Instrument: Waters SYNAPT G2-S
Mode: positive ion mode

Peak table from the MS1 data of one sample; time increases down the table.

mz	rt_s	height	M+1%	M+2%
336.346	1200	5.3e2	-	-
434.247	1200	4.5e2	-	-
645.532	1200	4.3e2	54	-
388.326	1200	4.2e2	-	-
404.810	1200	3.6e2	-	-
245.067	1201	4.6e2	-	-
789.515	1201	4.4e2	-	-
296.193	1201	4.0e2	-	-
355.369	1201	3.5e2	-	-
544.301	1201	4.4e2	-	-
545.344	1201	3.9e2	-	-
657.223	1202	4.5e2	-	-
490.255	1202	4.0e2	-	-
297.241	1202	3.7e2	-	-
59.061	1202	6.8e2	-	-
652.317	1202	4.9e2	-	-
397.297	1202	3.7e2	-	-
119.086	1202	3.6e2	-	-
532.301	1202	3.4e2	-	-
441.310	1203	5.1e2	-	-
644.496	1203	4.8e2	-	-
451.821	1203	4.5e2	-	-
382.295	1203	3.4e2	-	-
396.263	1204	4.9e2	-	-
393.311	1204	6.3e2	-	-
283.264	1204	5.9e2	-	-
427.304	1204	3.9e2	-	-
600.468	1204	3.7e2	-	-
433.256	1207	5.7e2	-	-
551.387	1207	6.8e2	-	-
381.802	1207	5.9e2	58	-
475.248	1207	4.7e2	-	-
310.330	1207	3.6e2	-	-
427.412	1207	4.1e2	-	-
347.272	1208	4.2e2	-	-
485.114	1208	5.2e2	-	-
634.394	1208	4.2e2	-	-
562.315	1208	4.0e2	-	-
435.240	1209	3.4e2	-	-
556.444	1209	5.6e2	-	-
